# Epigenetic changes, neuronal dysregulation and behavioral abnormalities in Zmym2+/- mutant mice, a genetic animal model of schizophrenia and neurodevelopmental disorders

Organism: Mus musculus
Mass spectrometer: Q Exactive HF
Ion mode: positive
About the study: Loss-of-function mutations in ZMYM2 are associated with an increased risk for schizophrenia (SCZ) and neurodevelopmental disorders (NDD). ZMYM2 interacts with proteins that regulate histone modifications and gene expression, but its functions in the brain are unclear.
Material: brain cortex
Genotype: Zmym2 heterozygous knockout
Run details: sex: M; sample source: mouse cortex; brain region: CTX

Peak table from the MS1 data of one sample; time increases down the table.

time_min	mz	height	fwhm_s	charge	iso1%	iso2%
11.11	148.060	2.5e5	3	-	-	-
11.12	74.097	9.9e5	2	-	-	-
11.12	129.139	4.4e5	9	-	-	-
11.12	158.027	4.3e5	1	-	-	-
11.12	246.181	2.2e6	5	1	12	-
11.12	100.076	2.1e6	2	-	-	-
11.12	125.987	1.3e6	2	-	-	-
11.13	123.595	2.7e5	4	-	-	-
11.13	141.001	2.4e5	3	-	-	-
11.14	247.167	1.2e6	6	-	-	-
11.14	124.087	7.9e5	4	-	-	-
11.14	129.139	4.4e5	8	-	-	-
11.15	118.087	1.0e6	5	-	-	-
11.15	114.066	4.5e5	24	-	-	-
11.15	205.155	4.8e5	5	1	11	-
11.15	132.077	6.0e5	1	-	-	-
11.15	216.085	4.6e5	4	-	-	-
11.16	74.097	1.0e6	3	-	-	-
11.16	158.027	4.8e5	5	1	7	-
11.16	118.065	2.5e5	9	-	-	-
11.17	100.076	2.1e6	1	-	-	-
11.17	167.013	7.8e5	10	-	-	-
11.17	132.077	6.2e5	2	-	-	-
11.18	142.027	2.3e5	4	-	-	-
11.18	132.102	2.3e5	3	-	-	-
11.19	74.097	9.9e5	4	-	-	-
11.19	148.060	2.6e5	2	-	-	-
11.20	100.076	2.1e6	1	-	-	-
11.20	125.987	1.3e6	2	-	-	-
11.20	141.001	2.4e5	3	-	-	-
11.20	124.087	7.6e5	4	-	-	-
11.22	100.076	1.9e6	1	-	-	-
11.23	125.987	1.2e6	5	-	-	-
11.24	148.060	2.5e5	5	-	-	-
11.25	124.087	7.8e5	1	-	-	-
11.25	132.077	5.0e5	2	-	-	-
11.26	104.071	2.7e5	21	-	-	-
11.27	74.096	9.4e5	2	-	-	-
11.27	242.642	4.0e5	2	-	-	-
11.29	158.027	4.4e5	2	-	-	-
11.30	167.013	7.2e5	3	-	-	-
11.30	132.077	5.2e5	2	-	-	-
11.30	118.087	1.0e6	4	-	-	-
11.30	124.087	7.5e5	3	-	-	-
11.30	118.065	2.5e5	4	-	-	-
11.31	125.987	1.3e6	3	-	-	-
11.31	84.960	3.2e5	9	-	-	-
11.31	141.000	2.4e5	8	-	-	-
11.31	100.076	2.1e6	5	-	-	-
11.32	74.096	1.0e6	3	-	-	-
11.32	129.139	5.0e5	4	-	-	-
11.32	158.027	5.0e5	4	-	-	-
11.32	216.085	4.8e5	13	-	-	-
11.34	242.642	9.0e5	6	1	3	-
11.34	74.096	9.7e5	1	-	-	-
11.34	124.087	8.4e5	2	-	-	-
11.34	125.987	1.3e6	3	-	-	-
11.34	247.167	1.2e6	13	-	-	-
11.34	118.086	1.1e6	2	-	-	-
11.34	129.139	5.3e5	3	-	-	-
11.34	148.060	2.5e5	4	-	-	-
11.35	100.076	2.2e6	3	-	-	-
11.35	132.077	5.6e5	4	-	-	-
11.35	84.960	2.9e5	3	-	-	-
11.35	118.065	2.5e5	2	-	-	-
11.36	124.087	8.1e5	2	-	-	-
11.37	148.060	2.4e5	2	-	-	-
11.39	148.060	2.3e5	2	-	-	-
11.39	141.001	2.3e5	2	-	-	-
11.40	118.065	2.4e5	3	-	-	-
11.42	74.096	1.0e6	2	-	-	-
11.42	125.987	1.2e6	3	-	-	-
11.42	118.087	9.6e5	2	-	-	-
11.42	132.077	5.0e5	4	-	-	-
11.44	118.087	9.4e5	1	-	-	-
11.45	132.102	2.3e5	3	-	-	-
11.46	84.960	3.2e5	12	-	-	-
11.46	118.065	2.4e5	4	-	-	-
11.46	100.076	2.1e6	6	-	-	-
11.46	74.097	1.0e6	2	-	-	-
11.46	167.013	7.6e5	25	-	-	-
11.47	124.087	7.8e5	6	-	-	-
11.49	125.987	1.3e6	6	-	-	-
11.49	118.087	1.0e6	5	-	-	-
11.49	129.103	5.5e5	6	-	-	-
11.49	114.067	4.8e5	6	-	-	-
11.50	198.185	1.7e6	25	-	-	-
11.50	196.170	9.5e5	25	-	-	-
11.50	129.139	5.7e5	6	-	-	-
11.50	158.027	5.0e5	6	-	-	-
11.50	141.001	2.3e5	5	-	-	-
11.50	132.077	4.9e5	6	-	-	-
11.50	216.086	4.8e5	8	-	-	-
11.50	118.065	2.4e5	2	-	-	-
11.51	74.097	9.8e5	1	-	-	-
11.51	100.076	2.1e6	2	1	6	-
11.52	100.076	2.0e6	2	-	-	-
11.52	190.164	3.5e5	1	-	-	-
11.53	141.001	2.5e5	3	-	-	-
11.55	100.076	2.1e6	3	-	-	-
